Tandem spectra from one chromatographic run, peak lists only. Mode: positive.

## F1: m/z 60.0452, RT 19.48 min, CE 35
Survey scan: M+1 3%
mz = { 60.0817, 60.0453, 59.0612 };
relInt = { 1, 100, 5 };

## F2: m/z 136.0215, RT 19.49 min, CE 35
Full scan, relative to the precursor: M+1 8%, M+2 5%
mz = { 136.0216, 95.0861, 93.0703, 81.0704, 59.0501 };
relInt = { 100, 1, 3, 2, 3 };

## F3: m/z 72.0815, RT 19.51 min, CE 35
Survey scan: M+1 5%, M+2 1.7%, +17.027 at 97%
mz = { 72.0816, 57.0582, 55.0552, 55.0188, 53.0031 };
relInt = { 100, 1, 1, 3, 1 };

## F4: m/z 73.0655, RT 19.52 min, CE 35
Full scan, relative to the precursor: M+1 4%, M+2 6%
mz = { 73.0656, 70.8835, 62.0222, 58.2125, 55.0551, 53.0031 };
relInt = { 100, 3, 3, 3, 14, 10 };

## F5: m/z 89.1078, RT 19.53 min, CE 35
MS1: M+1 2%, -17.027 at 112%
mz = { 73.0848, 72.0816, 72.0452 };
relInt = { 2, 100, 4 };

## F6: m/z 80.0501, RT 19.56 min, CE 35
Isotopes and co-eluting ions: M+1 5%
mz = { 80.0502, 63.9986, 53.0395 };
relInt = { 100, 1, 2 };

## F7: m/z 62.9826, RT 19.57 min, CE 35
mz = { 63.0082, 62.9826 };
relInt = { 1, 100 };

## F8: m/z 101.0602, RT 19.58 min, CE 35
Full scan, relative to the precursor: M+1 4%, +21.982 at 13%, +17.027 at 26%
mz = { 101.0602, 74.0972, 74.0608, 72.0815, 58.0660 };
relInt = { 4, 100, 4, 15, 30 };

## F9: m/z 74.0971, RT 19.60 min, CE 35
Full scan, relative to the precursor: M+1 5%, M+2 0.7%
mz = { 74.0972, 74.0608, 73.0848, 73.0656 };
relInt = { 100, 97, 1, 3 };

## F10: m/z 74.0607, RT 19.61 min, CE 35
mz = { 74.0608, 56.0503, 53.0031 };
relInt = { 100, 1, 1 };

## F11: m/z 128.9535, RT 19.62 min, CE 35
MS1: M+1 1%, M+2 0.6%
mz = { 128.9536, 69.0705, 62.9826, 55.0551 };
relInt = { 100, 1, 22, 1 };

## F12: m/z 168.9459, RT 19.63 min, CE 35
mz = { 128.9536 };
relInt = { 100 };

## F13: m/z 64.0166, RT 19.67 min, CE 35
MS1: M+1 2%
mz = { 54.9895, 52.3424 };
relInt = { 95, 100 };

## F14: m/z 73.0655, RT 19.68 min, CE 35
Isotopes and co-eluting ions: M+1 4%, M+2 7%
mz = { 73.0655, 55.0552, 55.0187, 53.8658, 53.0030 };
relInt = { 100, 7, 4, 3, 5 };

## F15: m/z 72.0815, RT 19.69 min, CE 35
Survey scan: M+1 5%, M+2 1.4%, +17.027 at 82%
mz = { 72.0815, 55.0551, 55.0188, 53.0031 };
relInt = { 100, 1, 3, 1 };

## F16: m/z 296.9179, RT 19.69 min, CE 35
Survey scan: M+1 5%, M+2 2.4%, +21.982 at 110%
mz = { 234.9175, 128.9536 };
relInt = { 8, 100 };

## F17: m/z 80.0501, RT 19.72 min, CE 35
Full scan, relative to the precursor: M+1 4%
mz = { 80.0501, 63.9986, 53.0395 };
relInt = { 100, 1, 2 };

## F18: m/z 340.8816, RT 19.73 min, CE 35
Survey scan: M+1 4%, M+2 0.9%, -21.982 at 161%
mz = { 234.9176, 128.9536 };
relInt = { 8, 100 };

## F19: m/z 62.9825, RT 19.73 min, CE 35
mz = { 62.9826, 60.5863, 59.3580, 53.9487 };
relInt = { 100, 1, 1, 1 };

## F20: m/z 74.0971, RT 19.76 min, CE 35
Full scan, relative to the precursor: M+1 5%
mz = { 74.0971, 74.0608, 73.0849, 73.0655 };
relInt = { 94, 100, 1, 3 };

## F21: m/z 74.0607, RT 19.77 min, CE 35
mz = { 74.0608, 56.0504 };
relInt = { 100, 1 };

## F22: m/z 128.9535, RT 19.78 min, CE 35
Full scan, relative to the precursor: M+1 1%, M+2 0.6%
mz = { 128.9536, 62.9826 };
relInt = { 100, 22 };

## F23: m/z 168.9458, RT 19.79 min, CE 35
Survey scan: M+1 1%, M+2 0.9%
mz = { 128.9536 };
relInt = { 100 };

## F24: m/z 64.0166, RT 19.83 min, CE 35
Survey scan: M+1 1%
mz = { 58.9364, 57.0278 };
relInt = { 87, 100 };

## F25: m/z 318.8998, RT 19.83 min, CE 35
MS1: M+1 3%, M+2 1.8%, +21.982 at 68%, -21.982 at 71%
mz = { 274.9101, 234.9176, 128.9536 };
relInt = { 4, 6, 100 };

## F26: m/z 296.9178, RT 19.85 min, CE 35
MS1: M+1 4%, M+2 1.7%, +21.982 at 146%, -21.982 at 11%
mz = { 234.9177, 128.9536 };
relInt = { 8, 100 };

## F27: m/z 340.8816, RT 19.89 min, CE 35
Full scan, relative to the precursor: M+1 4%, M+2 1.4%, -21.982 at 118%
mz = { 234.9175, 128.9536 };
relInt = { 9, 100 };

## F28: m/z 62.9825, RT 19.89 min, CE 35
mz = { 62.9826, 53.8980, 51.0254 };
relInt = { 100, 1, 1 };

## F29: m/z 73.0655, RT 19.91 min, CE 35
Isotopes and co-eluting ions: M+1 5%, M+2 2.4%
mz = { 73.0655, 69.3625, 66.3055, 63.1387, 55.0551, 55.0186, 53.7332, 53.0031, 50.7860 };
relInt = { 100, 2, 4, 2, 12, 3, 2, 13, 2 };

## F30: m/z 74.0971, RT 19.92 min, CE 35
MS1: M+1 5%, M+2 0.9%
mz = { 74.0971, 56.0503, 53.0030 };
relInt = { 100, 2, 1 };

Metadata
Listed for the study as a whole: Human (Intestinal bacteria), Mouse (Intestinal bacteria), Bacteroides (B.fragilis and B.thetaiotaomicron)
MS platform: Thermo Q-Exactive HF
Preparation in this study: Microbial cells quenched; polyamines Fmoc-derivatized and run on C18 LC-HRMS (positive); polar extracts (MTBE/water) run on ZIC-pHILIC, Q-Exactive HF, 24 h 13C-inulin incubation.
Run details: time: 24 h; method: HILIC-HRMS; material: microbial cells; treatment: 13C-labelled inulin tracer; sample source: Human feces
Title: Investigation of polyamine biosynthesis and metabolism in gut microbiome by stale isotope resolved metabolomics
